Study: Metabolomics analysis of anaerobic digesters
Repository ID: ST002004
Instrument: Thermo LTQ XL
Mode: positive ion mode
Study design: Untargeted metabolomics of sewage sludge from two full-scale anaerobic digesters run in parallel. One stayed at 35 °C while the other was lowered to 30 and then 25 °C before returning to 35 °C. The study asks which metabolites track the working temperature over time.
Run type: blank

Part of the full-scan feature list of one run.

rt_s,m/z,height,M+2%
332,95.024,5.9e3,-
332,230.248,4.5e3,-
333,398.002,3.6e4,-
333,193.143,5.0e3,-
333,408.368,4.9e3,-
334,83.060,1.6e4,-
334,394.353,9.4e3,-
334,112.895,1.2e5,-
335,553.209,9.3e3,-
336,290.269,1.3e4,-
336,95.060,5.6e3,-
337,287.117,1.1e5,-
337,274.237,1.4e4,-
337,186.828,7.1e3,-
338,81.044,1.1e4,-
338,199.188,4.5e3,-
339,384.025,1.0e4,-
339,391.284,7.5e3,-
339,435.251,5.6e3,-
339,408.368,5.6e3,-
339,496.419,5.4e3,-
339,269.101,5.0e3,-
339,124.095,4.9e3,-
340,328.321,2.1e4,-
340,80.948,8.8e3,-
340,170.854,4.9e3,-
340,303.308,4.8e3,-
341,326.067,2.3e4,-
341,309.098,7.9e3,-
341,316.321,6.7e3,-
341,213.847,5.6e3,-
342,88.075,1.5e5,-
342,118.086,5.1e4,-
342,139.914,2.1e4,-
342,153.090,1.1e4,-
342,331.340,8.1e3,-
343,198.923,6.6e3,-
343,102.034,5.2e3,-
344,274.274,1.4e5,-
344,165.109,2.5e4,-
344,168.960,4.5e3,-
345,302.305,2.4e4,-
345,471.934,8.1e3,-
345,64.016,7.6e3,-
345,146.094,6.2e3,-
345,100.112,5.2e3,-
345,463.302,4.6e3,-
346,308.095,6.7e4,-
346,330.336,3.1e4,-
346,105.042,1.6e4,-
346,98.918,1.5e4,-
346,82.052,5.7e3,-
346,326.067,2.2e4,-
346,83.060,1.6e4,-
346,189.052,4.5e3,-
347,101.072,7.0e3,-
347,547.402,5.1e3,-
348,111.066,2.3e4,-
348,310.092,7.2e3,-
348,309.099,7.0e3,-
348,228.195,5.0e3,-
349,60.044,2.7e5,-
351,123.091,7.6e4,-
351,79.029,5.9e3,-
351,56.049,5.6e3,-
352,192.141,7.9e3,-
352,225.134,5.8e3,-
352,193.143,5.2e3,-
353,60.044,2.7e5,-
353,325.073,2.5e4,-
353,286.122,1.2e4,-
353,268.098,1.0e4,-
353,459.350,6.3e3,-
353,286.124,5.8e3,-
353,170.854,5.5e3,-
354,112.895,1.6e5,-
354,164.106,1.2e4,-
355,182.948,1.8e4,-
356,96.921,4.4e4,-
356,496.421,5.6e3,-
358,60.044,2.7e5,-
358,199.188,7.5e3,-
358,199.039,7.4e3,-
358,553.209,6.5e3,-
358,188.825,4.9e3,-
359,98.919,1.1e4,-
360,268.103,1.1e4,-
361,117.113,2.5e4,-
361,411.321,8.8e3,-
361,457.957,7.0e3,-
362,104.992,8.1e4,-
362,570.457,4.6e3,-
363,130.159,6.5e4,-
364,60.057,5.6e3,-
364,326.074,5.1e3,-
364,399.005,4.5e3,-
365,382.028,2.4e4,-
365,83.060,1.3e4,-
365,105.042,1.0e4,-
365,260.222,1.0e4,-
365,455.961,8.5e3,-
365,309.099,6.5e3,-
365,168.960,5.5e3,-
366,165.109,2.8e4,-
366,326.068,2.0e4,-
366,286.121,1.5e4,-
366,166.974,1.4e4,-
366,286.107,1.0e4,-
366,80.947,8.3e3,-
366,359.371,6.3e3,-
366,512.414,5.0e3,-
368,114.892,2.9e4,-
368,124.086,1.3e4,-
368,202.969,7.4e3,-
368,218.943,6.2e3,-
368,463.302,4.7e3,-
369,82.052,7.4e3,-
369,496.420,6.6e3,-
369,329.324,5.7e3,-
370,165.113,3.7e4,-
370,309.095,5.5e3,-
371,60.044,2.9e5,-
371,168.933,1.2e4,-
371,123.940,9.0e3,-
371,81.044,7.3e3,-
371,67.029,6.3e3,-
371,310.092,5.0e3,-
372,325.073,2.4e4,-
372,165.109,2.3e4,-
372,195.122,1.0e4,-
372,124.095,6.2e3,-
372,213.847,6.1e3,-
373,288.117,9.6e3,-
374,593.202,7.2e3,-
374,66.149,7.0e3,-
374,391.224,5.5e3,-
374,102.033,4.8e3,-
375,424.363,7.5e3,-
375,218.943,6.3e3,-
377,120.966,3.9e4,-
377,80.993,6.3e3,-
378,101.073,6.8e3,-
378,82.052,6.0e3,-
378,166.097,4.7e3,-
379,165.109,3.0e4,-
379,364.091,4.5e3,-
380,80.948,6.7e3,-
380,571.220,5.7e3,-
381,372.347,1.1e4,-
381,512.415,4.9e3,-
382,165.109,2.6e4,-
383,114.892,2.5e4,-
383,79.990,6.8e3,-
383,199.039,6.6e3,-
383,324.063,4.8e3,-
383,60.045,4.6e3,-
384,286.121,8.0e3,-
384,468.388,6.3e3,-
384,199.188,5.5e3,-
384,131.081,4.8e3,-
384,60.044,3.3e5,-
384,105.042,1.1e4,-
384,286.105,1.0e4,-
384,399.358,7.8e3,-
384,186.828,6.9e3,-
384,309.098,6.8e3,-
384,146.093,6.5e3,-
384,95.024,6.4e3,-
384,170.854,5.9e3,-
384,143.081,5.6e3,-
385,98.918,1.2e4,-
385,83.060,1.1e4,-
385,268.098,1.1e4,-
385,303.308,6.1e3,-
385,408.368,6.0e3,-
386,164.106,1.2e4,-
387,164.113,1.2e4,-
387,262.201,1.1e4,-
387,193.143,5.5e3,-
388,111.066,1.7e4,-
389,165.109,2.6e4,-
389,79.029,6.6e3,-
389,377.326,5.2e3,-
389,146.094,5.2e3,-
389,202.969,5.0e3,-
391,83.060,1.0e4,-
391,80.948,7.5e3,-
391,65.019,5.5e3,-
392,199.180,7.8e3,-
392,82.052,6.1e3,-
392,158.012,4.6e3,-
393,165.113,3.8e4,-
393,325.072,1.6e4,-
393,102.074,1.5e4,-
393,459.350,8.8e3,-
393,81.044,7.3e3,-
393,217.104,4.4e3,-
394,114.091,1.6e4,-
394,350.326,4.7e3,-
396,123.091,1.1e5,-
396,112.895,1.0e5,-
396,468.389,7.0e3,-
396,455.347,6.1e3,-
396,118.086,6.1e4,-
396,325.073,1.5e4,-
397,61.047,4.7e3,-
398,168.933,7.4e3,-
398,186.995,7.2e3,-
398,391.284,5.8e3,-
398,131.081,5.5e3,-
398,397.295,4.8e3,-
398,166.097,4.8e3,-
399,56.049,7.1e3,-
399,303.308,5.2e3,-
400,98.919,1.2e4,-
400,105.042,1.2e4,-
400,570.456,5.1e3,-
400,168.960,4.7e3,-
401,67.029,8.3e3,-
403,60.044,2.7e5,-
403,123.940,9.9e3,-
403,81.520,8.7e3,-
404,165.109,3.3e4,-
404,286.107,1.0e4,-
405,246.206,1.4e5,-
405,81.987,2.6e4,-
405,512.415,6.7e3,-
405,507.328,6.7e3,-
406,123.091,1.7e5,-
406,197.165,5.5e3,-
408,288.117,6.9e3,-
408,268.100,5.7e3,-
409,81.044,8.3e3,-
409,193.143,5.8e3,-
409,199.188,4.8e3,-
409,64.015,2.8e5,-
409,384.025,8.7e3,-
409,95.060,6.4e3,-
409,286.122,5.5e3,-
410,192.141,8.2e3,-
410,399.358,5.7e3,-
411,165.109,3.5e4,-
411,325.072,1.5e4,-
411,260.222,6.0e3,-
411,391.224,5.8e3,-
411,331.340,5.0e3,-
412,60.044,3.0e5,-
412,114.892,1.6e4,-
412,326.067,1.4e4,-
412,83.060,9.9e3,-
412,288.253,6.3e3,-
412,217.104,4.9e3,-
413,230.248,2.0e4,-
413,186.221,4.9e3,-
415,165.109,3.5e4,-
415,143.081,6.4e3,-
415,80.948,6.0e3,-
415,354.285,5.3e3,-
418,287.117,5.7e4,-
418,326.069,7.0e3,-
418,186.995,6.7e3,-
418,146.094,6.3e3,-
418,166.114,4.7e3,-
419,79.990,7.6e3,-
419,79.029,6.3e3,-
419,289.113,4.8e3,-
420,98.919,6.2e3,-
420,172.152,5.5e3,-
420,366.054,5.2e3,-
420,350.326,4.6e3,-
421,274.237,1.4e4,-
421,83.060,1.3e4,-
421,139.914,1.4e4,-
421,202.969,7.4e3,-
421,149.023,6.0e3,-
421,288.117,6.0e3,-
421,457.957,5.1e3,-
422,60.044,3.0e5,-
422,64.015,2.9e5,-
422,124.087,1.1e4,-
422,114.893,8.7e3,-
422,290.269,6.5e3,-
423,56.049,6.0e3,-
424,60.044,3.4e5,-
424,130.159,7.2e4,-
424,111.066,1.3e4,-
425,81.988,2.1e4,-
425,399.999,1.5e4,-
425,325.073,1.4e4,-
425,192.141,9.0e3,-
425,81.044,8.3e3,-
425,424.363,6.8e3,-
425,251.185,5.1e3,-
427,123.091,2.2e5,-
427,83.060,8.3e3,-
427,194.634,4.9e3,-
428,326.067,1.6e4,-
429,452.394,6.7e3,-
429,391.224,5.6e3,-
429,193.143,5.1e3,-
430,123.091,1.9e5,-
430,268.102,7.7e3,-
430,225.134,6.9e3,-
430,95.060,6.7e3,-
431,397.295,5.7e3,-
432,164.107,1.7e4,-
432,286.121,9.3e3,-
432,60.045,6.1e3,-
433,95.024,6.3e3,-
434,199.189,5.2e3,-
435,59.061,9.8e3,-
436,118.086,7.2e4,-
437,378.321,8.8e3,-
437,56.049,6.0e3,-
437,97.076,4.9e3,-
438,455.960,7.3e3,-
438,408.368,5.2e3,-
438,128.035,4.7e3,-
439,123.091,2.1e5,-
439,159.123,6.6e3,-
439,354.284,5.0e3,-
441,114.091,1.2e4,-
441,260.222,1.1e4,-
441,512.414,4.8e3,-
442,60.044,3.3e5,-
442,64.015,2.6e5,-
442,123.091,2.5e5,-
442,207.159,8.5e3,-
442,496.420,6.7e3,-
442,178.125,4.6e3,-
443,119.089,5.2e3,-
444,287.116,5.0e4,-
444,325.073,1.3e4,-
445,104.992,5.8e4,-
445,186.995,8.5e3,-
445,202.969,7.3e3,-
445,182.948,5.7e3,-
445,463.302,4.9e3,-
445,170.854,4.7e3,-
446,286.120,7.5e3,-
446,286.105,7.3e3,-
446,64.015,2.1e5,-
447,251.185,5.2e3,-
447,507.329,4.9e3,-
448,59.061,1.9e4,-
448,267.172,1.1e4,-
448,95.060,9.5e3,-
448,199.188,5.4e3,-
448,101.067,4.9e3,-
449,123.091,2.5e5,-
449,164.116,6.2e3,-
450,146.094,9.0e3,-
450,111.066,8.5e3,-
450,468.389,6.3e3,-
451,165.109,4.5e4,-
452,117.113,5.1e4,-
452,325.073,1.4e4,-
452,455.960,4.7e3,-
452,100.112,4.4e3,-
453,114.893,8.4e3,-
454,123.091,2.5e5,-
454,286.121,8.0e3,-
454,123.940,7.6e3,-
454,95.024,5.3e3,-
454,79.990,4.8e3,-
455,286.107,8.2e3,-
455,67.029,5.2e3,-
455,109.076,4.6e3,-
456,60.044,3.2e5,-
457,83.060,1.1e4,-
457,143.081,4.5e3,-
458,326.067,1.1e4,-
458,124.087,6.3e3,-
458,172.152,6.0e3,-
458,146.980,4.6e3,-
458,123.091,3.1e5,-
458,60.044,2.8e5,-
458,496.419,5.7e3,-
458,611.355,5.3e3,-
459,59.061,1.7e4,-
459,268.103,9.1e3,-
459,408.369,6.3e3,-
459,463.301,5.5e3,-
460,79.989,2.9e5,-
461,309.098,6.5e3,-
461,186.828,5.3e3,-
461,286.122,4.8e3,-
462,81.044,8.8e3,-
462,123.940,6.4e3,-
462,158.153,5.0e3,-
463,415.324,6.1e3,-
464,123.091,3.3e5,-
464,64.015,2.1e5,-
464,98.919,7.6e3,-
464,131.162,7.1e3,-
464,80.948,5.4e3,-
464,343.295,5.2e3,-
465,207.159,9.4e3,-
465,384.025,8.7e3,-
465,288.117,6.2e3,-
